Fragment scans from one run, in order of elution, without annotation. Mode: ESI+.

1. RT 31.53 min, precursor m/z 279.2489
149.1316 [429]
167.0269 [37]
201.1130 [181]
205.1742 [39]
219.1082 [999]
220.2070 [46]
261.3046 [44]

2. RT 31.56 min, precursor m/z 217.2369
175.0850 [999]
198.3314 [477]

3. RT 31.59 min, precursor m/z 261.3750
133.1479 [100]
165.0805 [82]
173.1161 [37]
181.2097 [39]
197.1534 [309]
199.1158 [41]
201.1993 [244]
215.1607 [340]
218.9604 [70]
243.1887 [999]

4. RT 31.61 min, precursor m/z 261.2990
173.2102 [66]
187.1794 [572]
197.1168 [67]
199.2418 [192]
201.1595 [200]
203.1172 [129]
215.1776 [554]
225.1798 [107]
243.1521 [999]

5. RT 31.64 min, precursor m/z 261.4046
176.0852 [96]
201.2278 [329]
203.1658 [65]
205.2412 [80]
215.1619 [767]
219.1166 [112]
228.2099 [36]
231.1171 [110]
243.1906 [999]

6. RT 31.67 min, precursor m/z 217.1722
199.2081 [999]

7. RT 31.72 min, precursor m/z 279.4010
149.1638 [133]
201.0530 [119]
204.9536 [106]
205.2383 [79]
219.0937 [999]

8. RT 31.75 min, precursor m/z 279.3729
149.1294 [218]
165.1702 [54]
201.0893 [163]
205.1920 [133]
219.1449 [999]
233.1796 [70]
256.0858 [51]
261.2678 [33]

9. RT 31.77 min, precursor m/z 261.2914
155.1481 [132]
187.1558 [469]
197.0231 [198]
199.0817 [135]
200.1482 [138]
203.1324 [487]
215.0802 [659]
215.2297 [155]
233.2064 [261]
243.1692 [999]

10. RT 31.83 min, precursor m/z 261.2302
173.1510 [292]
187.0233 [168]
190.2106 [224]
197.0234 [268]
199.2108 [176]
201.2276 [386]
215.2149 [452]
225.2053 [134]
233.2620 [371]
243.1897 [999]

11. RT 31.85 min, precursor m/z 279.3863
149.1014 [230]
167.0854 [51]
201.0966 [96]
205.1168 [167]
219.1381 [999]
233.2288 [41]
236.2417 [37]
260.3044 [40]
261.3000 [35]
271.9606 [49]

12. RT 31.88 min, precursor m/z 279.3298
149.1053 [343]
201.1574 [155]
205.1619 [189]
219.1337 [999]

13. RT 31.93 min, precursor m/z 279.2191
149.0737 [161]
201.1249 [144]
205.0591 [191]
209.0856 [43]
219.1406 [999]
223.1486 [49]
269.3093 [35]

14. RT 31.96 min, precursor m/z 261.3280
160.2107 [113]
178.1482 [96]
187.1634 [109]
199.1384 [217]
203.2108 [83]
205.2420 [84]
215.1046 [433]
219.0962 [101]
225.1864 [399]
243.1483 [999]

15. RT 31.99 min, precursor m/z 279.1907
149.0900 [181]
158.1484 [42]
201.0801 [231]
205.2041 [98]
219.1007 [999]
261.2225 [75]

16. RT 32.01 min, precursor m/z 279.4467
149.0952 [195]
173.0802 [65]
187.1481 [31]
201.0832 [176]
205.1061 [130]
210.9917 [32]
219.1266 [999]
223.1484 [34]

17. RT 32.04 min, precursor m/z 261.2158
161.1483 [91]
162.1797 [96]
172.2109 [56]
175.1160 [51]
187.0026 [226]
199.2323 [132]
201.1645 [124]
215.1657 [999]
225.2026 [57]
243.2092 [595]

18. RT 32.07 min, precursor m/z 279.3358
149.1352 [250]
194.0545 [84]
201.1761 [209]
205.1072 [77]
207.2419 [56]
219.0672 [999]
237.7730 [45]

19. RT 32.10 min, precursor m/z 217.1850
81.1108 [757]
149.0231 [999]
175.0488 [332]
175.9908 [414]
193.0546 [492]

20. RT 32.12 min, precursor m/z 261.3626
127.1171 [113]
155.1791 [154]
199.2420 [161]
201.1786 [389]
215.1492 [297]
219.8978 [51]
242.1789 [48]
243.1751 [999]

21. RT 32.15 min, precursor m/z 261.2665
104.0777 [186]
144.9917 [189]
157.0858 [222]
189.2106 [252]
201.1824 [485]
215.0982 [610]
217.2732 [145]
219.1795 [232]
243.1116 [999]
261.2692 [224]

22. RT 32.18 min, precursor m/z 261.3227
161.1795 [301]
199.1597 [458]
201.1950 [350]
203.0535 [39]
215.1423 [321]
217.0854 [48]
219.1162 [84]
225.1481 [139]
243.1969 [999]

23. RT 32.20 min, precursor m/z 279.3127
149.1056 [466]
194.0856 [31]
201.1207 [175]
205.0838 [97]
219.0895 [999]

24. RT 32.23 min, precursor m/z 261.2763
157.0855 [299]
173.1867 [195]
191.2422 [192]
197.2108 [221]
207.1169 [268]
215.1631 [442]
217.0859 [203]
219.1049 [459]
233.1792 [240]
243.1726 [999]

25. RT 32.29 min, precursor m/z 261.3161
161.1168 [95]
185.1172 [64]
197.0710 [273]
201.1781 [84]
203.1192 [287]
215.1138 [402]
225.1485 [187]
233.1483 [85]
238.0235 [142]
243.2081 [999]

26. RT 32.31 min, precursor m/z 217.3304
156.2701 [103]
170.3042 [486]
199.1880 [999]
200.0235 [282]

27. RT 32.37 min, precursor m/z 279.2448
149.1617 [316]
167.0544 [52]
201.1431 [82]
205.1777 [130]
215.1619 [80]
219.1387 [999]

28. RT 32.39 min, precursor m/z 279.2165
149.0924 [391]
201.0638 [410]
205.1709 [142]
219.0907 [999]
229.2415 [34]
261.1714 [102]

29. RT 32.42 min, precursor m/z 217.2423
133.2420 [999]
159.0850 [136]
198.9917 [245]

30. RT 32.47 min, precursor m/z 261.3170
157.1212 [682]
217.2418 [116]
243.1053 [999]

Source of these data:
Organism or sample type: Chlosyne lacinia
Study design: Plant-insect interaction between Tithonia diversifolia and the butterfly Chlosyne lacinia was profiled by untargeted LC-MS/MS. Extracts of plant leaves and of insect feces, larvae, pupae, butterflies and eggs were compared to follow how plant metabolites are processed.
Method: positive mode, ion trap
Extract: methanol:water 7:3
Material: larvae
Title: C.lacinia e T. diversifolia
